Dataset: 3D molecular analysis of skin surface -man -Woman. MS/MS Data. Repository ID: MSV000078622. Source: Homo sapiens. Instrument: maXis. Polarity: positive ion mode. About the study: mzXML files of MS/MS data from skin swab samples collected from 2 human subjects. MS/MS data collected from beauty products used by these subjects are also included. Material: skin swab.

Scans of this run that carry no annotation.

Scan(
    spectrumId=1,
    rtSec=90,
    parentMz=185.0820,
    mz_array=[183.0985,112.0874,144.9829,153.0579,112.9466,182.9466,167.9684,125.9805,141.9609,113.9644,123.1263,125.0574,147.1139,168.0690,142.9817],
    intensity_array=[100,51,46,43,40,40,39,38,38,37,34,34,33,32,29]
)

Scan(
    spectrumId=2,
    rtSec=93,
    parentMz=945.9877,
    mz_array=[943.9924,755.7751,761.5583,865.2229,943.9097,338.2430,651.8087,779.9348,942.1006,945.9979,663.8807,668.0254,944.1560,431.7793,854.8050,856.0331,916.9628,940.8183,943.8608,682.7554,773.7499,887.4096],
    intensity_array=[100,18,16,16,13,12,12,12,12,12,11,11,11,11,10,10,9,9,9,8,8,8]
)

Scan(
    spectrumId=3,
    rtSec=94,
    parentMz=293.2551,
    mz_array=[160.1327,169.0456,161.1318,124.9149,136.0846,165.0612,256.0248,273.2200,189.0699,247.0296,247.1078],
    intensity_array=[100,43,38,37,36,34,32,31,28,26,13]
)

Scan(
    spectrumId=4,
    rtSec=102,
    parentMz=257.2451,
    mz_array=[257.2469,239.1442,163.1466,125.0924,209.1139,199.0921,146.9908,219.2079,221.1895,109.0987,153.1195,223.1295,255.2294,170.0979,168.9810,197.1256,237.2195,243.1134,145.1220,241.1191,141.0866,113.0990],
    intensity_array=[100,49,42,34,32,32,31,31,31,30,30,30,30,29,28,28,27,25,25,25,18,10]
)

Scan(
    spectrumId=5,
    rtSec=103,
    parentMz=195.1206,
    mz_array=[133.0832,174.9917,169.9733,192.9714,195.1245,179.1281,175.0891,115.0396,177.1201,179.0962,177.0062,149.0854],
    intensity_array=[100,66,48,47,47,46,43,40,40,34,27,21]
)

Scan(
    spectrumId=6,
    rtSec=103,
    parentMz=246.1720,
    mz_array=[170.9113,232.0766,188.1079,98.9819,217.1325,227.0200,113.9578,115.0887,244.1167,239.8321],
    intensity_array=[100,90,88,79,75,69,67,65,50,25]
)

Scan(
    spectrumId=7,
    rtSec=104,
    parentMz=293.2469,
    mz_array=[293.2468,160.1336,177.0804,207.0699,239.1208,277.0197,139.0398,136.0745,219.1785,221.0357,118.0649,205.0273,169.9163,247.1142,274.0696,127.8595,173.1249],
    intensity_array=[100,58,47,43,43,42,38,35,35,35,34,31,30,29,19,14,11]
)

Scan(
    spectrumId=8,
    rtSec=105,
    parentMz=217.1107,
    mz_array=[174.9930,146.1164,125.9828,215.0813,196.9721,89.0566,136.0801,165.0921,175.0629,197.1062,181.1637,215.2014,215.1197,112.1022,175.1077,215.1547,181.0834,144.0882,173.0150,158.0822,183.1029,201.0092],
    intensity_array=[100,75,70,69,65,64,58,56,56,56,55,55,51,50,50,50,49,48,48,45,45,45]
)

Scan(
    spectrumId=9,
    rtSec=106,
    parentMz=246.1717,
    mz_array=[163.1162,196.1072,238.7548,206.9325,228.9704,100.1019,227.1161,203.0005,193.0811,136.9219],
    intensity_array=[100,80,73,72,67,65,62,50,33,27]
)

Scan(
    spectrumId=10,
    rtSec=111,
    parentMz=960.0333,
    mz_array=[491.0164,811.6879,387.4406,816.5146,885.6025,321.2088,950.4636,526.0398,551.5006,940.9650,779.0292,907.9214,379.2926,563.2185,916.8423,518.8654,903.0287,884.7617,727.6140,904.9255,734.4639,844.0802],
    intensity_array=[100,98,94,94,85,83,83,81,81,81,79,73,69,69,69,67,67,65,63,56,54,50]
)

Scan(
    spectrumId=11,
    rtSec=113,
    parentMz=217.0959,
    mz_array=[144.0809,175.1048,183.1044,177.0141,174.9916,138.9999,193.0062,157.0852,155.1431,199.0499,197.1144,201.1035,186.9196],
    intensity_array=[100,82,79,73,68,66,66,65,63,62,39,39,21]
)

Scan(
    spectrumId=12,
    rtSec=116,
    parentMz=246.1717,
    mz_array=[246.1698,187.0995,226.1481,174.0792,210.1107,183.1297,239.0714,125.0685,127.0415,222.0753,244.1228,105.1234,136.0800,147.1187,187.0935,203.1389,221.9033,231.1194,207.9585,130.9522,207.1298,229.1027],
    intensity_array=[100,26,19,19,19,17,16,16,15,15,15,15,14,14,14,14,13,13,13,12,12,12]
)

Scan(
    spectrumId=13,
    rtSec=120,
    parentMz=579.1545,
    mz_array=[289.0727,571.0146,388.2439,127.0370,341.8983,322.0832,206.0314,313.1067,164.9155,213.0607,427.0982,397.0141,227.1158,363.0592,431.0021,533.0834,291.0861,245.0410,196.0930,526.5053,511.7415,541.6690],
    intensity_array=[100,98,87,81,81,77,75,73,71,71,71,69,65,63,63,58,56,52,38,35,33,29]
)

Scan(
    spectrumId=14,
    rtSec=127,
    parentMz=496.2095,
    mz_array=[317.1262,347.1301,281.1055,185.0792,423.0034,349.1379,434.1604,295.0519,478.4673,187.0775,206.0486,281.1322,277.1090,479.1690,228.0977,277.0792,494.2940,299.1168,313.6598,152.0427,348.1346,133.0487],
    intensity_array=[100,92,87,58,57,53,52,48,48,47,47,46,45,44,43,42,42,41,41,40,40,39]
)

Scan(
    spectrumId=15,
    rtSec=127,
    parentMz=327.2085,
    mz_array=[245.1221,325.1753,247.0421,305.0907,269.1365,107.0483,327.2056,285.2814,312.1390,292.8612,309.2099,132.0863,228.0556,293.1133,229.0274,199.2521,267.2657,282.8433,325.3524],
    intensity_array=[100,92,87,87,82,80,77,70,67,65,63,62,62,62,60,30,22,15,10]
)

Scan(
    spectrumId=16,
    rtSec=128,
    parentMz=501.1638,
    mz_array=[501.1586,283.1513,311.1623,349.2012,492.2343,328.9197,205.0442,307.1172,303.1159,361.6613,183.0031,490.7827,483.1804,167.9426,255.0799,256.0758,167.0308,283.1145,331.0201,181.0457,282.0941,423.0566],
    intensity_array=[100,18,15,14,13,12,11,11,11,11,10,10,10,10,10,10,9,9,9,8,8,8]
)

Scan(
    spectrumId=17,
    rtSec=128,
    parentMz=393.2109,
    mz_array=[393.2100,167.0333,183.0704,167.0719,353.1873,149.0271,306.0613,391.2536,314.0018,333.1490,390.2740,329.1796,352.2089,370.2157,131.1000,246.9702,271.0467,332.1000,391.1552,208.9556,386.0862],
    intensity_array=[100,58,49,47,46,41,41,40,38,36,36,34,33,33,28,28,26,25,25,24,23]
)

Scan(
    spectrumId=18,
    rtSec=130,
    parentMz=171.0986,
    mz_array=[171.0994,125.0596,111.0070,157.0877,124.9639,132.0040,169.0457,130.9588,97.0588],
    intensity_array=[100,28,27,22,18,17,17,14,13]
)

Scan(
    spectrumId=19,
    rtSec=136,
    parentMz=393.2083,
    mz_array=[393.2043,149.0224,261.1486,373.2356,360.1754,349.0897,363.1351,213.1151,383.4083,345.1001,384.0594,203.9542,303.1263,255.8020,373.1171,328.1838,182.0782,239.0899,96.1336,307.1974,391.1434,390.3094],
    intensity_array=[100,89,61,59,52,51,50,48,44,43,42,41,41,40,40,39,36,33,29,27,25,16]
)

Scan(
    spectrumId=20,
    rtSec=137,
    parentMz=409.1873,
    mz_array=[409.1818,372.1714,386.1373,259.0527,195.0606,213.0724,383.4163,212.9940,321.2232,206.1087,276.1492,337.1533,356.2319,225.9867,383.1162,386.1685,185.0849,358.0108,243.0483,335.0663,233.1724,208.9384],
    intensity_array=[100,24,21,20,20,20,20,20,19,18,17,17,17,17,17,16,16,15,14,14,14,14]
)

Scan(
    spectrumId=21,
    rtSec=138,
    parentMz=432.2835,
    mz_array=[415.2413,230.1555,373.1243,237.0971,308.1753,386.2197,224.0970,285.1243,376.0635,259.0689,392.0969,373.2052,201.2435,310.0052,283.0746,336.9051,430.1519,169.0769,417.2570,428.6838,133.0650,269.1859],
    intensity_array=[100,53,52,42,41,39,37,37,36,35,34,32,30,30,29,28,28,27,27,27,26,23]
)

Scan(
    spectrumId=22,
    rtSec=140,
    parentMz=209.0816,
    mz_array=[176.0491,144.9567,169.1209,118.1493,172.1051,195.0662,197.8613,206.7693,99.0434,96.9589,135.0767,188.1954],
    intensity_array=[100,78,76,70,60,58,55,48,46,40,34,7]
)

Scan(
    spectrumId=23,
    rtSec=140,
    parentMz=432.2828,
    mz_array=[415.2521,366.1948,160.1180,234.9903,430.2366,173.1118,306.0686,221.1419,257.0866,415.2202,389.0682,429.1453,416.2567,189.1166,195.1162,245.1753,430.2009,235.2802,272.0833,382.2521,388.2796,275.1250],
    intensity_array=[100,47,44,43,42,41,41,38,38,37,36,36,35,34,34,34,33,29,29,29,29,28]
)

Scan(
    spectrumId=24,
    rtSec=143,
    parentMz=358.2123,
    mz_array=[340.2612,341.1863,177.1201,259.0143,98.8949,265.1099,227.1070,181.0539,301.1029,342.0495,207.0699,213.9886,283.0879,96.0790,323.2632,127.0326,114.0896,322.2439,317.0352,343.1915,135.0420,235.0910],
    intensity_array=[100,29,28,21,20,19,18,18,18,18,17,17,17,16,16,16,15,15,15,15,15,14]
)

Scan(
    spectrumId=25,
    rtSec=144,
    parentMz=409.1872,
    mz_array=[409.1834,387.0374,389.0407,335.0482,270.0877,133.0236,329.1546,165.0486,203.0487,233.1451,407.2025,167.0618,393.2681,279.0840,96.9197,268.0767,371.2085,123.0734,261.1520,402.4298,392.4160,275.1217],
    intensity_array=[100,27,22,21,19,18,18,18,17,17,16,15,15,14,13,13,13,12,11,11,11,10]
)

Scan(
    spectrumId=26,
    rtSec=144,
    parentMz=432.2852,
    mz_array=[415.2521,432.2875,324.0115,336.0471,175.1024,343.1031,181.0485,425.1964,397.2445,415.3922,133.0856,243.1339,284.1236,170.9843,303.0841,417.2805,217.0476,262.1306,280.9456,78.0085,389.0564,391.2421],
    intensity_array=[100,79,52,43,42,41,41,41,40,40,39,39,39,38,38,37,36,36,36,35,34,34]
)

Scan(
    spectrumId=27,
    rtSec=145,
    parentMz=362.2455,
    mz_array=[362.2417,163.0780,167.0798,313.1069,151.9839,98.9008,230.0679,130.0517,324.0330,288.1262,346.1437,299.1652,177.0645,309.1751,303.1543,327.2797,178.9871,303.1127,75.9862,218.9929,345.1315,213.1626],
    intensity_array=[100,11,10,10,9,9,9,8,8,7,7,7,7,7,6,6,6,6,6,6,6,6]
)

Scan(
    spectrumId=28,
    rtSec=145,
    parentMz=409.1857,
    mz_array=[409.1897,236.0623,225.0512,241.1377,250.0764,363.1733,173.0908,391.0767,268.0832,407.1993,178.0962,319.0476,335.1429,348.2091,391.1161,274.7389,112.8473,261.1648,312.1427,218.9576,235.0544,321.2090],
    intensity_array=[100,37,36,34,31,30,29,29,25,23,23,23,21,21,21,20,20,20,20,19,19,19]
)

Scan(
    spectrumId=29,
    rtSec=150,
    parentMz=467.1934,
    mz_array=[467.1882,124.0446,149.0636,440.0858,154.0667,239.0438,228.1309,312.3677,120.0824,145.0477,243.0824,395.1488,422.7171,222.0784,402.2021,465.2907,287.1709,316.3121,343.1582,462.0808,325.2701,240.1405],
    intensity_array=[100,28,27,26,25,25,24,23,22,21,21,21,21,20,20,20,19,19,19,18,16,16]
)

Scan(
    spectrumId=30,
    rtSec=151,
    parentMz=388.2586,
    mz_array=[371.2275,388.2534,133.0865,372.2299,177.1103,283.1717,373.2330,265.1609,167.0360,207.1318,268.1581,386.2146,309.1977,241.0604,178.1201,219.1156,205.0899,303.0953,353.2130,139.9872,340.2503,239.1484],
    intensity_array=[100,21,16,12,11,11,8,6,6,6,5,5,5,5,5,4,4,4,4,4,4,4]
)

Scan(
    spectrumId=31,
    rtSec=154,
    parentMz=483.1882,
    mz_array=[481.2610,483.1853,315.1246,439.1261,134.0954,327.6578,122.0357,328.1515,121.0483,146.0634,175.1076,204.0652,334.0580,150.0737,221.1008,222.0666,262.1016,281.1391,310.1242,255.1055,480.3152,481.3102],
    intensity_array=[100,90,43,29,28,26,23,22,22,22,21,21,21,21,21,21,20,20,20,20,20,19]
)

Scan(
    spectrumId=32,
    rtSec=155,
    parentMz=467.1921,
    mz_array=[467.1918,447.3973,230.9956,256.2735,452.3403,392.0455,385.2423,250.0733,123.0403,281.1330,217.1092,226.0765,379.0642,460.2603,209.0420,283.1547,318.1595,253.1385,187.0776,282.1377,401.0895,415.1285],
    intensity_array=[100,35,31,30,30,29,29,27,26,26,25,25,25,24,22,21,21,20,20,20,20,20]
)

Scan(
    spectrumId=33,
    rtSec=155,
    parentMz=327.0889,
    mz_array=[327.0866,325.1325,215.1080,143.0461,205.0564,233.0935,257.1121,144.9974,245.0631,184.9550,238.1462,311.1336,233.1269,123.0491,145.0621,222.0221,111.8958,325.1110,147.0392,229.1149,236.8213,173.0594],
    intensity_array=[100,90,88,58,57,57,56,54,54,53,53,52,51,49,49,49,48,47,45,45,45,44]
)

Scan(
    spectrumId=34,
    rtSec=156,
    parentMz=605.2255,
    mz_array=[605.2189,181.0511,563.2941,423.1591,238.8038,584.1776,277.1290,257.0865,115.0375,541.8406,547.5305,365.0986,603.3129,166.0908,201.0090,279.1138,315.0891,268.1214,327.0996,480.1232,596.3233,267.1227],
    intensity_array=[100,32,32,32,31,31,30,29,28,28,28,27,27,25,25,25,25,25,24,24,24,22]
)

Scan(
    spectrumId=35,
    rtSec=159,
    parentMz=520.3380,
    mz_array=[503.3076,520.3434,211.0987,223.1534,306.1381,268.1124,459.3043,131.0454,296.9455,507.1465,177.1108,245.1471,247.1329,246.1359,294.6932,396.1306,265.1421,207.0784,353.1172,517.2952,416.1915,192.8902],
    intensity_array=[100,62,51,42,42,36,36,35,35,35,34,34,32,31,30,30,29,29,29,29,28,27]
)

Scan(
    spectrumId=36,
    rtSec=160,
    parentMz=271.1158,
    mz_array=[271.1172,269.1173,211.1334,175.1497,225.1467,151.1435,176.9983,181.1288,203.0798,166.0369,162.0630,234.9963],
    intensity_array=[100,38,24,23,23,22,20,20,18,15,7,5]
)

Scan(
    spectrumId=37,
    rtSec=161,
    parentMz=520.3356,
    mz_array=[503.3077,520.3376,271.1156,241.0914,415.2420,252.0188,498.4800,517.1677,517.5931,258.1982,489.4919,133.0876,211.0090,194.1083,325.1481,463.3352,500.2785,504.3033,272.1259,185.0822,205.0928,265.1586],
    intensity_array=[100,57,56,43,41,31,31,31,31,30,29,29,28,27,27,27,27,26,25,25,25,25]
)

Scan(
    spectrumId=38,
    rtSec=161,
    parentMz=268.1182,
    mz_array=[249.1124,250.1157,268.1156,204.0839,187.0776,221.0830,249.1513,266.1445,174.9838,237.1055,234.1490,130.0835,231.1187,251.0971,167.0437,176.0226,188.7773,199.0809,247.0329,220.1046,158.0671,207.0641],
    intensity_array=[100,37,36,30,29,25,23,23,22,22,21,21,21,20,19,19,19,19,19,19,19,18]
)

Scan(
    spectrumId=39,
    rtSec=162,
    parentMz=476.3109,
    mz_array=[459.2800,177.1095,476.3064,460.2867,133.0853,221.1336,461.2870,327.1982,371.2330,353.2099,186.0527,321.1411,393.1692,426.2310,365.7035,266.1023,222.1437,134.0954,274.1157,305.1986,265.1227,165.0536],
    intensity_array=[100,39,38,38,17,15,12,11,11,11,10,9,9,9,9,9,9,8,8,8,8,8]
)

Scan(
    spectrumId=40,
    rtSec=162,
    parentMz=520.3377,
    mz_array=[503.3016,177.1118,504.3159,412.6788,489.5051,181.0511,231.0832,518.2725,145.0669,77.8977,287.0933,384.0790,357.1715,500.2990,209.0823,345.1187,279.0938,337.1204,500.1254,260.1622,309.1855,166.0908],
    intensity_array=[100,50,38,30,28,27,26,25,24,24,24,24,23,23,23,23,22,22,22,22,22,21]
)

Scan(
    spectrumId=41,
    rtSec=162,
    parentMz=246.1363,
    mz_array=[171.1053,182.1149,99.0453,191.0757,143.1110,135.0003,210.0589,187.0818,228.1669,159.0293,200.1240,229.1209,201.1135,229.7932,156.1086,165.0945,211.1116,132.0520,142.0883,241.0450,228.1262,131.0704],
    intensity_array=[100,58,45,41,39,39,37,36,36,34,34,34,34,34,31,31,31,29,29,27,25,24]
)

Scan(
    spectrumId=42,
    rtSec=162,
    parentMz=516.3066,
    mz_array=[499.2698,500.2651,219.1254,199.1005,431.6678,516.3080,241.1068,503.3663,304.1391,257.1280,390.1365,345.0891,426.1242,376.1635,267.1624,378.1772,331.1868,503.2993,514.1486,182.0487,239.0192,305.1568],
    intensity_array=[100,68,47,35,34,34,32,32,32,31,31,30,29,28,28,28,27,26,26,26,26,26]
)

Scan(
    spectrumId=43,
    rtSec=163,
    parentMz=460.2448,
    mz_array=[242.0812,271.0304,408.0224,221.1481,433.3233,177.1190,133.0821,239.1392,140.0649,212.0018,356.4347,418.3583,443.1974,248.1006,415.2499,373.1626,157.1301,175.0759,266.1510,289.1100,225.1079,334.2980],
    intensity_array=[100,97,94,92,90,84,79,77,76,74,74,74,71,69,69,65,61,61,61,60,58,58]
)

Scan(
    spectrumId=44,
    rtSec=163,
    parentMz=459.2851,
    mz_array=[177.1131,448.7031,415.2559,133.0890,384.1142,76.9224,205.8288,281.1794,284.1873,99.0354,267.1503,330.2675,363.0632,371.2237,378.1773,182.0219,225.0960,266.0017,301.0813,382.1041,200.0677,224.1385],
    intensity_array=[100,66,64,61,55,54,54,53,53,52,52,52,52,52,52,51,51,51,51,49,48,48]
)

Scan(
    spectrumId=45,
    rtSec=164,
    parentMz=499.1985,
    mz_array=[365.1177,170.0642,259.1008,284.1302,450.2010,154.0593,497.2418,148.0618,322.0941,153.0186,273.0623,436.7438,437.6843,267.1617,295.0247,299.1548,323.1558,473.2492,225.1079,298.1161,333.0547,454.2979],
    intensity_array=[100,89,78,78,78,66,66,65,63,59,57,57,57,55,55,55,55,55,54,54,54,54]
)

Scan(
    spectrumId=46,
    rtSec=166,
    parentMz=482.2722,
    mz_array=[155.0367,159.0822,267.1749,175.0787,223.0732,327.3986,426.6999,409.2095,285.2015,145.0648,258.0800,168.8906,227.1281,388.1385,315.1529,368.7089,331.9916,480.1017,257.2462,239.1024,243.1012,443.1307],
    intensity_array=[100,97,88,86,86,86,86,83,81,78,78,75,75,73,69,66,63,63,61,59,59,59]
)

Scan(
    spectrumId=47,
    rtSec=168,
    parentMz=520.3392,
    mz_array=[503.3084,504.3135,520.3332,177.1108,221.1333,399.2421,113.0672,133.0824,239.1484,219.1021,417.1746,320.2359,451.1092,507.5184,189.1056,290.2820,503.0315,459.3043,237.1188,243.1165,280.1255,186.0663],
    intensity_array=[100,61,54,25,21,20,18,18,18,18,18,17,17,17,17,17,17,17,16,16,16,16]
)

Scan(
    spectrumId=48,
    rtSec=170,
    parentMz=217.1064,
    mz_array=[139.0681,159.0797,100.9920,195.0357,99.0434,141.0796,215.1258,141.0182,201.1136,130.0722,215.0438,154.9648,174.0716,186.0339,187.2329,200.0679],
    intensity_array=[100,90,86,86,82,82,80,76,73,69,69,61,59,33,29,16]
)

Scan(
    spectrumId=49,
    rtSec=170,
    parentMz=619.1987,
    mz_array=[271.0895,213.0842,181.0593,572.1715,269.9341,373.1206,390.1211,587.5693,205.8460,209.0882,392.1678,230.9745,245.0725,377.2299,595.2599,251.1225,284.1371,323.0093,569.1716,214.0760,246.9235,325.1913],
    intensity_array=[100,96,95,88,86,86,84,84,82,82,80,79,79,79,79,77,75,73,73,68,68,68]
)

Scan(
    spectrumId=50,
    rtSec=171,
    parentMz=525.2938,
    mz_array=[525.2904,508.2589,245.0538,398.0463,409.1048,522.3445,259.1072,388.9977,343.1069,393.7104,105.0664,129.1071,343.1511,205.0502,371.2431,188.0808,193.0866,181.0513,281.1259,273.1151,499.1204,148.0667],
    intensity_array=[100,26,24,24,22,22,21,21,20,20,20,20,20,19,19,18,18,17,17,17,17,17]
)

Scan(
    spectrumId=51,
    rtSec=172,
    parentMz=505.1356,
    mz_array=[505.1308,311.1319,503.3069,145.0645,477.5670,265.1034,111.0238,481.3975,269.8065,215.1430,200.8737,267.1587,202.0517,404.1284,111.0804,381.0847,199.0894,415.2673,118.0865,181.0515,222.0726,464.1925],
    intensity_array=[100,13,12,10,10,9,9,9,9,9,9,9,9,8,8,8,8,8,8,8,8,8]
)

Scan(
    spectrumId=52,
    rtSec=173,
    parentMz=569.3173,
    mz_array=[569.3154,267.1292,410.1116,325.1840,525.4924,243.1352,219.1019,287.0664,317.0706,530.9355,361.1598,175.0734,360.0472,564.5231,249.1394,142.0742,247.1330,324.7141,299.1415,181.0432,205.0545,551.3607],
    intensity_array=[100,19,16,14,14,14,13,13,12,12,12,12,12,12,11,11,11,11,11,11,11,11]
)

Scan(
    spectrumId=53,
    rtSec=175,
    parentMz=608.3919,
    mz_array=[608.3887,605.2209,177.1095,591.3588,606.2304,221.1377,592.3583,249.1099,383.0344,605.1621,283.1548,309.1905,246.1702,438.0840,365.1556,478.7418,265.1454,233.1116,335.1609,563.5729,441.2681,444.0945],
    intensity_array=[100,69,59,56,45,44,42,41,32,30,26,26,25,25,24,24,23,23,23,23,22,22]
)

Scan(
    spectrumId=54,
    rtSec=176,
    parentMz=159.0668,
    mz_array=[159.0675,141.9619,117.0552,133.0626,98.9721,116.1052,99.0434],
    intensity_array=[100,95,53,49,43,34,27]
)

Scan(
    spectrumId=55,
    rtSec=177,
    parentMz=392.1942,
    mz_array=[260.1535,392.1913,167.0437,355.2260,198.0911,208.1366,361.3513,160.0645,149.0222,282.1310,243.1507,235.1184,343.3464,311.2011,129.8362,263.1530,340.8800,256.0219,207.1014,303.0434,321.0984,99.0790],
    intensity_array=[100,82,18,18,18,17,17,16,16,16,16,15,15,15,14,14,14,13,13,13,13,13]
)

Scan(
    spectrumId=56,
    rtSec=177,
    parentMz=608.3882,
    mz_array=[608.3849,592.3632,605.2224,283.1113,399.2899,591.3509,353.1996,265.1584,263.1498,367.1697,289.0661,313.0963,287.1541,277.1490,159.0670,173.0751,237.0051,605.4413,409.2254,321.0485,417.1341,378.0844],
    intensity_array=[100,40,37,37,36,35,33,32,32,31,30,29,29,28,27,27,27,27,26,26,26,25]
)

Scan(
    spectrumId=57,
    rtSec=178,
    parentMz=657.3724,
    mz_array=[657.3654,653.4108,654.7850,151.0372,199.0585,494.0909,539.1758,293.1068,179.0164,609.1345,637.1806,637.3990,247.0986,549.9971,611.0910,343.0994,654.4250,345.1632,562.1236,647.8673,654.3617,379.0681],
    intensity_array=[100,55,51,35,34,33,33,32,31,30,29,29,28,28,28,28,27,26,25,25,25,25]
)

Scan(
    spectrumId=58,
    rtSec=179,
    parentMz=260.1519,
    mz_array=[227.1644,209.1556,240.0882,241.0853,228.1730,167.1494,223.1297,109.0967,127.0708,230.1494,183.1029,169.1232,245.1410,123.1198,121.1075,120.9039,258.0544,241.1468,225.1110,247.8469,228.8869],
    intensity_array=[100,48,31,27,23,22,19,19,18,18,16,16,16,16,14,12,12,11,11,9,8]
)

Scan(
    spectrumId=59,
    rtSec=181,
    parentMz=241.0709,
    mz_array=[241.0686,181.0457,182.0482,159.0609,225.1110,145.1221,239.0863,110.1072,233.1239,192.8820,204.1875,226.1543,95.0808,160.9678,113.0609,157.1177,195.1318,222.1141,160.0713,207.0957,239.1280,139.0375],
    intensity_array=[100,25,5,5,3,2,2,2,2,2,2,2,2,2,2,2,2,2,2,2,2,2]
)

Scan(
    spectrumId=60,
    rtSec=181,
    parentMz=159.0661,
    mz_array=[159.0646,141.0914,138.0326,99.0425,116.9754,141.9556],
    intensity_array=[100,69,52,38,34,30]
)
